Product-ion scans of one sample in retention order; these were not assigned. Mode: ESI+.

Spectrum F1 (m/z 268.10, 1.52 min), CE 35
267.75(100)

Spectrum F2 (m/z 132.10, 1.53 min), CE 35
131.70(100)

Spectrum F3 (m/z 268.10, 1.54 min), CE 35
267.78(100)

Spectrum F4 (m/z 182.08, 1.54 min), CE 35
164.81(100)

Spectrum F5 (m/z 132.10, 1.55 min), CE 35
131.67(100)

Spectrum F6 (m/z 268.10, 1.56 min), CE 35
267.80(100)

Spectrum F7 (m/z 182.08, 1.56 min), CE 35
148.00(1)
164.82(1)
179.89(1)
181.69(100)

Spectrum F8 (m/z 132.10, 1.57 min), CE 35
131.63(100)

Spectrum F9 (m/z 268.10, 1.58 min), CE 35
267.73(100)

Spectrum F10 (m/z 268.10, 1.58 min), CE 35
135.71(100)
136.75(77)
183.63(9)
194.91(12)
210.66(25)
227.47(15)
232.95(42)
250.81(52)

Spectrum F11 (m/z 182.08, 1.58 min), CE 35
164.86(100)

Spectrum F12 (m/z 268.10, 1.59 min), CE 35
267.76(100)

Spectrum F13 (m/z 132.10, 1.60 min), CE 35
131.70(100)

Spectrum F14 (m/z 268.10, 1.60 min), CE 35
135.65(58)
136.76(100)
248.80(27)
250.60(43)
260.51(37)

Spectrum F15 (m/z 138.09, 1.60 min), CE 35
110.94(1)
137.77(100)

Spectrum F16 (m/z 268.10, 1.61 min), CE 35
267.71(100)

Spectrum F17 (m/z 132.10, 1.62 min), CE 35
131.69(100)

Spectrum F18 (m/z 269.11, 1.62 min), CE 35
268.72(100)

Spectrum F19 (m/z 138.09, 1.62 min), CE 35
137.68(100)

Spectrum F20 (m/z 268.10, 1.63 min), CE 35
267.75(100)

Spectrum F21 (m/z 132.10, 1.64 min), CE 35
129.88(100)

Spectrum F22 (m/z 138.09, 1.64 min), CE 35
137.64(100)

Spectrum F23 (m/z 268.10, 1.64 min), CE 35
135.67(27)
136.68(100)
160.99(26)
183.12(16)
222.69(39)
247.29(27)
250.95(23)
251.88(27)

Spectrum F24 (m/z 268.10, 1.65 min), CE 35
267.73(100)

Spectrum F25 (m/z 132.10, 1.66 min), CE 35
131.69(100)

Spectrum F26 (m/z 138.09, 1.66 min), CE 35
137.74(100)

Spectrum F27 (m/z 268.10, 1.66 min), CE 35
135.82(49)
136.78(100)
154.76(8)
210.90(9)
250.76(82)
251.84(5)

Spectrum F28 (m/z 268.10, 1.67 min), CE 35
267.76(100)

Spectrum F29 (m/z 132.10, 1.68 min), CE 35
131.68(100)

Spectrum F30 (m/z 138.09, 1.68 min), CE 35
137.65(100)

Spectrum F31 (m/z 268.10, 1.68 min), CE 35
110.81(10)
122.69(4)
136.04(66)
136.79(94)
156.77(15)
180.39(15)
222.90(12)
225.42(7)
250.76(100)
252.01(38)

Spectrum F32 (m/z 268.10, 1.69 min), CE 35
267.73(100)

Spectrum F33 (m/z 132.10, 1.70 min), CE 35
131.67(100)

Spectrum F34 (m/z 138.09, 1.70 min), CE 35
136.04(100)

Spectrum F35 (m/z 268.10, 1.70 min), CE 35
124.59(4)
132.70(5)
135.67(33)
136.74(77)
137.79(14)
154.71(5)
208.55(13)
210.77(19)
222.87(23)
224.70(4)
226.62(3)
240.94(12)
250.76(100)
251.91(15)
260.40(19)

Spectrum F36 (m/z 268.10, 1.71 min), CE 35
267.71(100)

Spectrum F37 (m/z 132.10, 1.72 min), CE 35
131.62(100)

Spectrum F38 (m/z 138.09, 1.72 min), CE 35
136.11(100)

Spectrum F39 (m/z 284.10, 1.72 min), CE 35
151.68(100)

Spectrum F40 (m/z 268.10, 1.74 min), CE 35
267.74(100)

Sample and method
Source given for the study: Solanum lycopersicum
Acquired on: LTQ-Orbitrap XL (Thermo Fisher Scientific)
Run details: cultivar: Micro-Tom; organism: Solanum lycopersicum; tissue: fruit; dev stage: stage 4 fruit; ecotype: Micro-Tom
Dataset: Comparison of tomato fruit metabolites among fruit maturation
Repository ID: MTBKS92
